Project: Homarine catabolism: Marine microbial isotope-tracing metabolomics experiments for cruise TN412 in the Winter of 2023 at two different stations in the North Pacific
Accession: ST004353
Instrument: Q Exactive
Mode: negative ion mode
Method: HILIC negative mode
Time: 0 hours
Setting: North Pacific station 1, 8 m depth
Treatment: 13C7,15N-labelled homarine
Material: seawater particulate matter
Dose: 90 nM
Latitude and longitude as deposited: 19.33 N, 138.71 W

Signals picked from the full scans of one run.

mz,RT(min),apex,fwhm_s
464.987,11.25,2.5e4,9
357.982,11.25,2.3e4,8
127.942,11.25,2.1e4,23
411.984,11.25,2.0e4,5
172.925,11.25,1.6e4,7
835.345,11.25,1.2e4,11
63.991,11.26,7.0e4,17
103.003,11.26,2.9e4,19
837.006,11.26,1.9e4,8
500.322,11.26,1.5e4,9
172.007,11.28,3.8e4,34
236.114,11.28,2.1e4,4
117.018,11.29,1.8e5,17
106.040,11.29,1.1e5,3
116.034,11.29,3.2e4,37
286.107,11.29,2.9e4,8
345.131,11.31,2.9e4,5
92.024,11.31,2.5e4,6
96.921,11.34,2.4e5,4
132.885,11.34,2.2e5,5
148.863,11.34,1.8e5,4
406.903,11.34,1.5e5,4
155.910,11.34,1.5e5,5
174.077,11.34,1.2e5,5
150.886,11.34,9.1e4,6
130.995,11.34,8.9e4,4
169.098,11.34,8.0e4,6
162.842,11.34,7.5e4,4
108.901,11.34,4.5e4,5
110.898,11.34,3.2e4,6
110.925,11.34,3.1e4,4
377.086,11.34,3.0e4,7
105.018,11.34,1.4e4,9
129.018,11.36,2.1e5,9
136.891,11.36,1.6e5,7
210.931,11.36,1.6e5,7
126.903,11.36,1.4e5,4
157.908,11.36,1.4e5,3
152.883,11.36,1.2e5,5
85.028,11.36,1.1e5,32
128.900,11.36,1.0e5,4
135.894,11.36,8.3e4,5
135.029,11.36,7.3e4,8
215.033,11.36,7.1e4,4
164.839,11.36,6.8e4,5
197.808,11.36,6.5e4,6
286.912,11.36,5.0e4,9
136.877,11.36,4.0e4,5
160.841,11.36,3.9e4,6
328.169,11.36,3.8e4,7
209.934,11.36,3.8e4,7
199.805,11.36,3.4e4,4
277.093,11.36,3.2e4,4
188.092,11.36,3.1e4,5
137.891,11.36,2.3e4,7
86.024,11.36,1.8e4,6
283.265,11.37,1.8e5,37
119.946,11.37,9.8e4,7
263.077,11.37,5.1e4,7
74.991,11.37,4.8e4,10
74.024,11.37,3.6e4,20
168.836,11.37,3.5e4,5
102.019,11.37,2.4e4,23
123.764,11.37,2.0e4,10
108.936,11.39,5.3e4,8
76.958,11.39,4.0e4,9
140.918,11.39,3.2e4,4
171.066,11.39,2.3e4,17
91.039,11.39,2.1e4,12
74.961,11.40,8.8e4,10
174.909,11.40,4.4e4,12
118.050,11.40,4.3e4,8
170.833,11.40,3.6e4,8
115.039,11.42,1.1e5,20
246.898,11.42,5.0e4,14
240.881,11.42,4.6e4,10
140.933,11.42,4.6e4,17
159.066,11.42,3.1e4,13
224.013,11.43,4.3e4,10
115.920,11.43,2.6e4,13
180.926,11.45,7.8e4,11
65.013,11.45,3.7e4,13
61.026,11.47,4.8e4,17
256.891,11.47,2.4e4,8
190.918,11.47,2.0e4,7
118.951,11.50,3.3e4,16
143.107,11.51,1.0e5,18
95.975,11.51,8.3e4,7
61.036,11.51,6.4e4,13
346.872,11.51,4.6e4,13
151.039,11.51,3.2e4,20
239.140,11.51,2.9e4,7
96.008,11.51,2.7e4,7
114.935,11.51,2.7e4,7
107.035,11.51,2.2e4,7
171.102,11.51,1.9e4,13
228.932,11.53,1.6e5,16
74.993,11.53,8.3e4,19
129.055,11.53,5.4e4,69
243.099,11.53,5.2e4,13
228.070,11.53,4.4e4,33
157.050,11.53,3.9e4,39
244.906,11.53,3.5e4,7
128.034,11.53,2.4e4,24
272.019,11.54,3.9e4,10
199.170,11.54,3.3e4,34
312.012,11.54,3.2e4,9
262.908,11.56,9.3e4,11
328.880,11.56,5.3e4,16
294.904,11.56,5.2e4,14
204.913,11.56,4.2e4,23
334.897,11.56,3.1e4,9
246.930,11.59,3.4e4,11
99.044,11.60,3.5e4,9
195.051,11.62,6.8e4,14
61.009,11.62,4.3e4,7
144.975,11.62,3.5e4,38
61.998,11.64,1.1e5,48
256.236,11.64,8.0e4,17
138.970,11.64,4.1e4,10
143.107,11.65,1.2e5,39
88.039,11.65,6.1e4,7
206.046,11.65,5.8e4,76
171.006,11.65,5.3e4,7
318.096,11.65,3.2e4,8
156.954,11.67,1.1e5,15
146.024,11.67,4.4e4,59
322.887,11.67,4.4e4,13
212.876,11.67,3.7e4,8
268.909,11.67,3.5e4,7
211.278,11.67,2.8e4,6
176.929,11.68,6.2e4,14
284.268,11.68,4.7e4,25
234.921,11.70,8.5e4,9
216.922,11.70,7.1e4,10
300.905,11.70,5.5e4,17
136.936,11.70,4.7e4,11
287.912,11.70,4.5e4,11
154.061,11.70,4.5e4,14
254.907,11.70,4.3e4,10
143.071,11.70,4.1e4,33
99.925,11.70,3.2e4,10
194.906,11.71,2.0e5,18
234.932,11.71,1.2e5,15
235.954,11.71,1.0e5,19
77.968,11.71,9.0e4,18
209.934,11.71,7.7e4,11
228.915,11.71,7.1e4,12
312.899,11.71,6.6e4,11
134.960,11.71,4.3e4,19
190.930,11.71,3.3e4,18
123.764,11.71,3.1e4,20
292.892,11.73,2.2e5,9
134.972,11.73,2.0e5,15
88.987,11.73,1.9e5,78
288.909,11.73,1.2e5,9
406.903,11.73,1.2e5,31
150.937,11.73,9.5e4,15
370.869,11.73,8.5e4,7
129.091,11.73,8.1e4,32
311.902,11.73,7.0e4,8
293.892,11.73,4.9e4,7
354.867,11.73,4.6e4,9
196.936,11.73,3.8e4,20
86.024,11.73,3.2e4,16
233.924,11.74,1.2e5,9
96.984,11.74,9.0e4,17
61.036,11.74,6.4e4,16
332.885,11.74,5.8e4,8
72.992,11.74,5.3e4,56
346.872,11.74,3.9e4,13
116.961,11.74,3.7e4,14
155.946,11.76,2.4e5,12
165.040,11.76,1.2e5,13
313.931,11.76,7.7e4,16
195.939,11.76,4.4e4,11
170.996,11.77,7.9e4,24
364.890,11.77,6.0e4,9
294.889,11.77,4.9e4,11
187.061,11.77,4.8e4,8
135.970,11.77,4.7e4,21
143.034,11.77,4.2e4,21
392.864,11.77,3.4e4,9
297.973,11.79,5.2e4,7
193.014,11.79,5.1e4,9
256.915,11.79,3.8e4,13
163.999,11.79,3.4e4,7
78.966,11.81,8.6e4,16
129.035,11.81,3.3e4,11
221.154,11.81,2.4e4,11
126.002,11.82,4.4e4,9
293.177,11.82,3.9e4,8
127.025,11.84,5.7e4,13
339.905,11.87,3.9e4,21
233.997,11.87,2.6e4,6
129.018,11.87,2.3e4,9
74.024,11.88,3.4e4,7
79.956,11.90,7.4e4,18
130.027,11.90,7.3e4,10
273.990,11.90,3.0e4,7
